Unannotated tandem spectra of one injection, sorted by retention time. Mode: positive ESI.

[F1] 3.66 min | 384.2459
382.234 12.0;
382.208 7.6;
381.707 8.9;
381.226 5.6;
267.128 6.7;
267.096 5.2;
247.092 7.8;
229.081 5.7;
224.134 5.9;
193.042 5.6;
181.048 8.7;
177.118 12.3;
169.078 5.5;
137.061 5.9;
133.089 58.4;
124.086 11.3;
120.084 10.2;
105.035 5.2;
102.070 10.2;
89.062 100.0;
87.046 10.9;
80.058 10.7;
73.031 17.2

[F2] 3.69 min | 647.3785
516.283 13.0;
499.275 6.2;
498.274 16.0;
470.278 9.5;
438.166 17.5;
437.161 56.7;
421.165 6.6;
404.198 7.2;
403.195 43.1;
386.185 18.1;
385.184 77.1;
367.177 7.1;
338.116 13.7;
337.114 76.0;
335.194 17.0;
332.227 6.1;
317.164 6.5;
316.159 28.6;
298.147 8.7;
296.204 6.7;
288.164 12.8;
285.070 18.2;
267.061 10.4;
263.087 12.3;
245.190 13.6;
245.079 6.8;
231.082 8.1;
230.076 100.0;
203.072 29.2;
201.130 45.4;
183.118 7.7;
175.076 10.0;
173.133 36.1;
157.066 5.7;
149.063 11.9;
86.099 29.1

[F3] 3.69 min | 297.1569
295.160 5.3;
285.071 6.0;
267.062 11.3;
216.033 7.7;
215.029 83.5;
198.019 4.6;
197.018 58.4;
192.095 5.9;
183.090 4.3;
180.012 4.0;
179.006 31.1;
177.132 4.3;
177.096 4.7;
163.117 4.2;
160.994 12.2;
159.121 6.6;
153.095 7.2;
149.100 4.9;
149.063 8.1;
147.086 5.4;
145.066 5.3;
135.082 8.8;
134.072 12.6;
133.068 100.0;
125.099 9.3;
125.065 5.0;
123.084 5.6;
121.069 4.5;
119.086 6.3;
109.103 4.4;
107.089 9.8;
107.053 55.8;
105.072 25.8;
105.036 25.0;
99.044 6.2;
97.067 5.6

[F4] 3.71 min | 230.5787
216.032 9.3;
215.029 100.0;
198.021 4.4;
197.018 65.8;
181.043 4.5;
179.007 33.0;
163.032 7.3;
160.997 14.3;
150.068 7.8;
149.064 47.1;
106.039 9.2;
105.037 96.1;
95.052 14.3;
77.041 8.6

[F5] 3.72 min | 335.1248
286.077 5.5;
285.073 48.6;
268.065 4.2;
267.062 31.8;
249.051 6.0;
231.079 4.2;
230.077 100.0;
225.071 9.9;
216.033 4.3;
215.029 56.6;
207.060 14.0;
197.018 35.1;
181.044 14.1;
179.007 19.5;
163.033 18.4;
160.996 8.4;
149.064 20.0;
145.021 7.5;
106.040 5.8;
105.036 81.9

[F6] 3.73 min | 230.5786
216.032 8.1;
215.029 100.0;
198.022 5.3;
197.018 63.8;
179.006 34.7;
163.032 6.4;
160.996 16.4;
150.067 5.8;
149.064 37.6;
106.040 10.9;
105.037 90.7;
95.051 11.8;
77.041 7.2

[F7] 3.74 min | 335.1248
286.076 6.4;
285.073 53.9;
268.065 5.1;
267.062 35.8;
249.051 6.8;
233.040 5.0;
231.080 4.5;
230.077 100.0;
225.071 10.6;
216.033 6.2;
215.029 69.9;
207.060 15.4;
197.018 42.7;
181.044 17.8;
179.007 23.4;
163.033 21.0;
160.995 9.7;
149.064 22.9;
145.021 8.4;
106.039 7.1;
105.036 97.1

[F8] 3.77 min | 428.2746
426.239 11.0;
425.736 22.2;
425.241 11.6;
285.075 7.9;
273.082 22.4;
254.123 6.3;
251.096 8.4;
239.154 6.1;
234.085 11.7;
233.084 27.9;
230.074 9.0;
230.058 7.7;
229.050 18.9;
217.088 9.0;
215.011 6.1;
195.108 6.4;
195.078 7.0;
191.111 7.9;
178.117 6.5;
177.115 19.3;
166.089 7.5;
151.080 9.8;
149.064 11.8;
146.096 11.8;
134.093 13.4;
133.091 100.0;
124.084 26.2;
120.082 5.8;
111.080 6.7;
105.036 72.2;
102.069 22.0;
99.044 6.6;
89.062 98.8;
87.047 22.2;
80.057 29.6;
73.031 44.6

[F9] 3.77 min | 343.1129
285.072 6.0;
283.036 7.7;
247.095 4.5;
230.077 4.2;
215.031 6.0;
197.017 5.6;
181.056 17.3;
164.084 10.3;
163.080 91.2;
155.113 4.7;
149.064 8.9;
106.039 9.9;
105.036 100.0

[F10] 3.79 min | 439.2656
437.259 10.7;
283.037 7.6;
233.085 100.0;
231.106 9.4;
177.118 7.1;
149.065 4.1;
133.089 14.3;
89.061 13.0

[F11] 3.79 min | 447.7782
445.257 12.6;
435.223 9.8;
425.738 12.0;
425.241 23.2;
365.158 10.8;
319.116 10.7;
301.104 22.4;
290.120 10.8;
289.110 11.8;
285.071 13.9;
277.103 19.7;
262.134 9.8;
251.089 29.2;
247.089 16.9;
240.122 17.6;
239.132 9.9;
236.090 9.8;
235.137 10.9;
235.093 50.3;
234.088 45.9;
233.083 100.0;
218.104 16.6;
215.029 11.6;
196.090 16.6;
177.117 41.5;
174.077 22.9;
165.104 9.7;
163.078 16.3;
161.097 10.0;
149.062 23.8;
144.081 25.1;
133.090 63.0;
124.086 10.5;
105.038 27.2;
102.071 9.7;
89.062 48.9

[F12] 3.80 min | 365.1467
365.149 79.1;
363.188 34.3;
349.208 90.3;
348.204 8.7;
347.189 10.1;
331.200 8.8;
319.118 8.7;
309.179 14.5;
301.106 23.3;
293.146 18.6;
291.164 8.8;
285.074 15.6;
267.064 14.8;
252.138 8.8;
251.131 100.0;
249.156 13.0;
247.094 11.4;
229.082 9.0;
225.094 9.5;
215.028 22.8;
207.106 8.3;
197.016 7.7;
177.095 9.4;
167.113 7.6;
161.097 7.7;
152.046 7.8;
149.103 9.9;
149.063 20.2;
145.104 8.9;
137.101 10.6;
135.083 14.3;
125.067 9.8;
123.083 12.5;
121.068 11.5;
120.085 14.7;
105.036 33.2

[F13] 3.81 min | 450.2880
448.250 8.8;
447.749 27.7;
447.250 26.4;
319.114 6.3;
301.105 11.9;
285.076 7.3;
277.104 10.5;
267.123 5.1;
267.060 10.5;
261.116 5.3;
251.133 5.2;
251.091 9.7;
247.094 9.2;
237.114 8.1;
233.084 19.1;
233.048 6.2;
221.146 6.6;
215.025 7.9;
207.060 5.3;
177.117 35.7;
163.081 5.3;
150.066 5.4;
149.065 11.9;
146.098 13.3;
133.089 94.0;
131.075 12.2;
124.084 21.7;
107.072 8.8;
105.038 10.5;
102.071 24.4;
90.066 7.9;
89.062 100.0;
87.048 11.3;
80.056 13.5;
73.030 28.3;
58.042 5.1

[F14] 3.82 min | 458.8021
457.251 7.1;
302.108 5.4;
301.103 12.0;
285.071 4.9;
267.058 4.7;
261.110 4.2;
252.173 4.6;
251.168 38.4;
251.130 5.3;
249.151 7.4;
247.133 4.9;
247.093 6.8;
247.067 7.8;
245.077 5.3;
233.085 39.4;
232.076 6.2;
221.144 7.9;
177.117 38.3;
155.104 6.2;
149.065 6.1;
146.098 4.3;
144.078 8.0;
134.091 8.2;
133.089 100.0;
131.073 8.1;
125.099 6.3;
124.084 10.9;
111.074 4.0;
102.071 19.3;
90.064 4.8;
89.062 90.4;
87.047 5.5;
80.055 9.6;
73.028 5.0

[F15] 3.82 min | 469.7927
468.274 19.1;
467.272 41.4;
447.747 17.8;
447.247 33.0;
321.137 9.2;
303.119 7.5;
284.147 12.4;
277.107 26.4;
262.129 14.4;
261.117 38.6;
259.109 7.5;
251.087 22.7;
240.120 15.2;
234.092 7.7;
233.082 30.6;
221.144 16.1;
218.105 9.1;
207.062 12.4;
196.091 21.6;
177.117 34.9;
174.078 8.1;
166.097 15.0;
161.066 9.3;
155.106 7.4;
149.062 11.4;
144.082 23.0;
133.089 100.0;
131.081 9.3;
124.084 8.4;
102.070 9.0;
89.062 74.2;
87.046 10.0

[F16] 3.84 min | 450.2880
448.251 10.8;
447.252 8.9;
435.276 7.9;
433.269 7.8;
336.191 11.2;
301.103 10.9;
295.137 7.6;
285.073 18.4;
277.099 8.8;
275.089 84.1;
267.062 14.6;
259.090 8.3;
257.078 52.1;
247.093 10.2;
239.067 22.5;
233.086 23.1;
221.123 7.7;
215.031 18.0;
209.086 7.5;
207.068 7.6;
197.020 15.5;
177.116 20.0;
163.078 8.7;
151.042 8.1;
149.063 10.7;
144.107 16.3;
134.095 7.4;
133.089 72.2;
131.073 7.0;
124.082 17.4;
105.036 12.6;
102.071 32.3;
89.062 100.0;
87.046 12.4;
80.057 11.2;
73.031 28.8

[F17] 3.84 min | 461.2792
289.103 7.1;
285.076 10.0;
283.037 5.8;
271.094 6.1;
267.060 5.8;
263.090 9.3;
257.076 5.4;
251.169 17.3;
250.153 5.9;
249.153 20.7;
249.070 5.0;
247.093 6.3;
234.087 11.3;
233.085 100.0;
229.081 5.1;
217.080 5.5;
215.029 10.3;
199.103 4.7;
197.017 7.6;
181.054 6.8;
179.007 9.2;
177.118 25.7;
167.075 5.2;
166.091 7.2;
153.096 5.7;
149.065 6.3;
133.090 56.1;
125.101 6.6;
125.061 4.9;
124.088 5.0;
120.082 8.4;
105.036 9.7;
102.070 6.9;
89.062 45.8;
80.056 7.4;
73.031 7.7

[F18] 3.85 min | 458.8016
457.249 4.8;
285.065 7.1;
263.085 10.6;
259.095 4.9;
251.169 9.6;
251.137 4.2;
249.152 14.7;
247.096 7.6;
234.089 8.0;
233.084 100.0;
229.083 5.9;
215.029 9.1;
197.020 7.5;
181.054 5.0;
177.116 13.6;
149.102 4.5;
149.063 11.0;
144.081 4.7;
133.089 35.3;
124.085 11.6;
105.035 6.6;
102.070 10.6;
89.061 31.0;
80.056 4.9

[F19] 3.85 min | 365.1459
365.148 56.9;
363.187 17.2;
363.154 8.1;
349.212 49.1;
349.146 5.7;
309.178 12.9;
293.141 13.9;
291.164 6.3;
285.075 19.4;
267.063 18.6;
265.144 8.5;
251.133 100.0;
249.153 7.4;
249.116 5.6;
247.089 9.1;
243.104 10.2;
233.123 9.4;
233.081 13.1;
233.039 5.6;
229.083 7.4;
215.029 83.3;
209.077 6.7;
197.017 44.5;
179.006 25.3;
167.077 5.6;
160.994 5.9;
153.093 6.2;
151.081 6.9;
149.101 8.6;
149.061 6.8;
137.100 7.0;
123.084 6.3;
111.084 8.9;
107.089 8.9;
105.072 5.9;
105.036 24.8

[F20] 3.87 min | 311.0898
311.090 15.8;
245.110 10.7;
230.086 4.1;
218.029 7.3;
173.063 7.1;
157.084 6.1;
156.081 100.0;
156.016 39.4;
155.073 8.2;
154.065 10.7;
108.047 37.2;
92.052 21.9

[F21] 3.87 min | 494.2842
494.285 100.0;
492.782 1.7;
492.280 7.0;
491.778 20.0;
491.276 27.3;
469.263 3.0;
321.127 1.1;
303.039 2.0;
301.103 2.1;
285.071 3.6;
284.148 1.4;
281.184 1.6;
277.104 2.0;
267.167 1.2;
267.062 2.2;
263.095 1.6;
262.133 1.6;
251.088 2.0;
240.118 2.9;
233.080 1.5;
221.145 1.7;
215.028 2.8;
197.016 1.4;
196.088 1.5;
177.116 5.3;
166.092 2.8;
144.082 3.8;
133.089 6.7;
89.062 6.2

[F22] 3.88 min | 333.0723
333.073 6.9;
215.028 12.8;
197.018 8.8;
150.067 13.3;
149.064 100.0;
105.036 31.1

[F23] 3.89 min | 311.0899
311.090 15.4;
245.110 11.0;
230.086 4.3;
218.029 6.7;
173.063 7.8;
157.084 6.8;
156.081 100.0;
156.016 38.8;
155.073 7.5;
154.065 11.1;
141.057 4.0;
127.054 4.0;
108.047 37.0;
92.052 22.7

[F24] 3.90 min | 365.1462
365.146 100.0;
363.193 16.3;
350.213 9.4;
349.209 44.1;
347.196 14.7;
335.192 11.8;
309.175 12.2;
293.143 24.5;
291.169 9.9;
286.077 10.5;
285.071 20.4;
267.062 23.8;
265.148 12.0;
251.133 88.8;
249.150 7.9;
247.097 9.4;
233.119 14.9;
233.087 8.5;
215.028 69.2;
197.018 55.1;
191.110 7.5;
191.063 12.8;
181.046 6.8;
179.004 29.6;
167.076 8.5;
165.098 16.0;
163.082 7.7;
160.997 10.3;
153.100 6.9;
149.099 11.2;
149.063 20.2;
147.122 7.0;
139.079 10.6;
109.068 8.7;
105.040 12.0;
99.048 7.5

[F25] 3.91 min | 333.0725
215.029 6.3;
197.019 4.5;
150.067 11.7;
149.064 100.0;
105.036 25.7

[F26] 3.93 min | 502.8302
501.274 5.6;
329.099 4.6;
314.133 5.7;
313.067 15.9;
303.116 4.4;
295.158 5.5;
295.059 17.1;
293.144 8.1;
291.160 4.3;
285.072 24.9;
277.115 15.7;
267.067 9.8;
249.049 5.7;
233.087 9.2;
221.146 5.6;
215.030 12.5;
199.101 4.6;
197.017 5.5;
179.008 4.6;
177.117 37.0;
175.099 5.9;
166.095 10.4;
155.102 7.5;
149.059 4.6;
146.096 8.7;
144.080 11.4;
134.092 5.7;
133.089 100.0;
124.083 14.8;
122.069 6.1;
105.036 9.6;
102.071 15.6;
90.065 7.9;
89.062 72.9;
87.046 6.4;
73.031 6.0

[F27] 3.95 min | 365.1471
365.148 100.0;
363.220 30.6;
363.186 40.7;
349.207 49.2;
347.190 27.6;
321.126 16.2;
285.072 13.8;
277.104 22.0;
267.059 8.0;
252.090 12.0;
251.134 17.9;
251.087 36.8;
240.119 11.6;
233.078 20.2;
215.030 65.8;
213.136 9.1;
207.062 30.0;
205.131 9.2;
203.105 9.1;
197.018 39.4;
196.093 17.5;
189.048 14.9;
181.047 12.4;
179.007 11.4;
174.079 31.9;
165.060 8.5;
161.066 11.5;
152.067 8.3;
151.112 9.0;
149.099 8.5;
149.063 20.9;
139.054 18.1;
135.083 8.2;
121.068 8.6;
121.033 16.3;
105.037 23.2

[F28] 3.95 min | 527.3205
525.321 4.3;
525.257 4.9;
524.294 4.8;
524.209 5.3;
305.142 7.6;
267.167 4.5;
221.144 9.4;
199.096 4.0;
188.106 4.8;
181.054 14.2;
177.117 35.8;
166.092 6.8;
155.104 6.3;
144.081 19.5;
134.094 7.2;
133.089 100.0;
131.074 4.0;
124.085 6.1;
102.070 11.6;
89.062 77.0;
87.046 7.0

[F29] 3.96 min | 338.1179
338.116 86.4;
336.196 41.4;
335.190 43.2;
285.074 19.8;
267.059 26.7;
259.092 26.9;
233.048 17.9;
225.069 17.5;
215.029 100.0;
201.031 17.7;
197.020 70.5;
191.089 17.7;
181.090 18.6;
167.092 17.9;
161.100 19.5;
153.095 25.7;
151.119 27.6;
149.101 19.5;
138.060 20.7;
135.092 17.5;
133.103 31.7;
109.067 31.2;
105.037 72.6;
99.081 17.5;
95.087 24.4;
95.052 27.1

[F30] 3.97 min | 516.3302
514.290 6.5;
513.792 6.7;
513.291 16.6;
469.266 6.4;
347.148 7.4;
329.141 7.9;
309.178 6.3;
307.196 11.9;
307.159 13.6;
306.147 14.8;
305.146 100.0;
295.157 6.2;
291.162 7.0;
277.151 7.8;
277.103 8.2;
233.087 8.5;
193.165 8.5;
177.117 19.2;
176.155 6.5;
175.152 7.2;
155.104 14.5;
149.065 6.8;
146.097 9.3;
135.121 9.3;
133.089 78.8;
131.073 6.1;
125.099 6.2;
124.085 18.3;
111.077 6.9;
109.104 7.3;
102.071 24.3;
89.062 97.1;
87.048 9.9;
86.098 6.3;
73.032 12.4;
58.045 6.8

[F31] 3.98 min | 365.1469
365.149 100.0;
363.225 61.7;
363.188 42.6;
350.208 8.0;
349.210 36.3;
347.197 29.6;
347.160 12.1;
317.100 27.6;
299.087 16.9;
285.072 16.3;
277.101 16.2;
273.110 8.0;
267.061 8.5;
259.094 19.2;
251.131 11.9;
251.088 11.5;
249.119 7.3;
215.029 25.5;
207.059 15.3;
197.017 10.1;
191.109 8.8;
179.006 14.9;
167.074 11.5;
163.079 7.6;
163.033 9.0;
161.100 7.9;
161.071 9.5;
153.095 9.4;
149.065 17.9;
147.082 10.0;
139.057 10.8;
137.099 11.0;
121.031 8.7;
119.087 10.0;
105.035 38.0;
99.046 9.8

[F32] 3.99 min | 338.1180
338.118 100.0;
336.195 96.1;
321.175 23.0;
319.201 24.2;
297.051 20.5;
285.077 32.8;
275.065 45.4;
270.081 19.8;
259.087 25.4;
241.079 25.9;
217.084 22.7;
215.029 62.0;
208.114 19.3;
197.019 40.5;
187.084 20.7;
181.048 19.8;
179.007 35.1;
177.053 24.2;
175.074 26.4;
163.030 19.3;
160.997 21.2;
157.103 21.0;
149.135 23.2;
149.066 31.6;
137.100 20.5;
133.107 22.7;
131.091 23.7;
109.067 23.7;
105.035 82.5;
95.052 24.2

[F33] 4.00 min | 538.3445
536.307 8.2;
535.814 10.5;
535.305 22.3;
535.256 4.2;
338.128 5.3;
337.114 20.2;
331.162 5.2;
325.174 5.9;
325.136 11.2;
277.105 7.3;
267.060 4.2;
261.107 21.7;
259.094 7.1;
243.098 9.9;
181.054 5.3;
177.118 30.2;
155.106 11.1;
149.062 6.3;
146.097 7.1;
134.094 8.6;
133.089 100.0;
131.075 4.0;
124.084 24.6;
117.093 4.6;
111.078 7.6;
102.071 28.4;
89.062 83.7;
87.047 12.7;
80.057 7.6;
73.031 14.6

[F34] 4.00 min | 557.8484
556.217 8.8;
555.300 6.5;
555.209 15.9;
371.094 9.2;
349.174 12.2;
347.194 5.4;
347.159 5.7;
337.120 9.1;
295.117 8.2;
278.108 6.8;
277.106 58.2;
262.135 8.7;
260.092 6.6;
259.094 31.4;
241.082 8.2;
233.084 9.4;
221.145 15.7;
188.110 12.4;
178.119 5.8;
177.117 40.0;
166.096 22.2;
155.107 6.7;
151.044 5.1;
149.065 15.0;
144.081 41.6;
134.094 13.8;
133.090 100.0;
124.084 7.7;
89.062 60.1;
87.046 8.0;
80.058 8.0

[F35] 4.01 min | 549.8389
338.119 20.9;
337.115 100.0;
233.085 14.9;
177.117 8.5;
133.090 19.4;
89.062 15.6

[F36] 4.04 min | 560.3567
558.319 6.2;
557.817 8.0;
557.323 7.6;
351.226 4.6;
351.185 5.4;
349.207 6.0;
349.176 8.7;
338.119 11.9;
337.114 100.0;
335.188 6.9;
249.152 27.6;
235.138 6.5;
233.082 4.1;
221.147 9.0;
177.118 30.6;
155.105 11.1;
149.064 11.9;
146.099 8.0;
144.078 5.0;
134.095 5.1;
133.090 91.4;
124.085 28.6;
117.095 5.0;
115.078 4.2;
111.077 4.8;
109.069 4.1;
102.070 19.8;
89.062 65.4;
87.046 10.6;
80.058 16.5;
73.030 8.9

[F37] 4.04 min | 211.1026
150.068 5.2;
149.065 48.1;
106.039 5.5;
105.037 100.0;
95.052 10.4;
77.041 7.4

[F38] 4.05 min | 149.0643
149.064 15.0;
106.039 8.4;
105.038 100.0;
95.051 35.5;
77.041 32.2

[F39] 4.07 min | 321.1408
321.140 100.0;
319.162 5.2;
305.187 7.2;
267.064 4.4;
259.103 4.2;
237.114 3.7;
215.027 5.9;
197.019 7.8;
187.082 4.5;
163.116 3.6;
163.030 3.9;
151.078 8.3;
149.099 4.8;
149.063 7.5;
123.083 9.0;
123.046 9.1;
120.081 4.3;
109.069 5.0;
107.052 6.8;
105.037 5.2;
95.052 5.5

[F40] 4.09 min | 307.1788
305.151 4.6;
213.133 6.2;
197.021 4.4;
187.119 10.1;
183.107 5.1;
175.117 4.1;
173.100 23.1;
171.086 7.4;
163.117 5.5;
159.085 24.7;
158.076 4.6;
157.073 7.4;
156.084 5.6;
148.085 5.8;
147.122 6.5;
147.086 15.2;
145.106 5.7;
145.068 4.7;
143.090 6.1;
135.084 8.3;
133.068 25.9;
132.056 11.8;
131.053 100.0;
121.107 4.4;
121.068 4.3;
109.104 4.2;
108.055 4.3;
107.052 64.6;
105.072 6.8;
105.035 4.7;
91.057 5.8

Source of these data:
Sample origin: Homo sapiens
MS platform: maXis
Preparation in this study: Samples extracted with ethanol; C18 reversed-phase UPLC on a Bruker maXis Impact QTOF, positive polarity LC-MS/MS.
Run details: method: C18 RP-UPLC maXis Impact positive mode; material: oral cavity swab; clinical group: healthy late preterm infant
Tags: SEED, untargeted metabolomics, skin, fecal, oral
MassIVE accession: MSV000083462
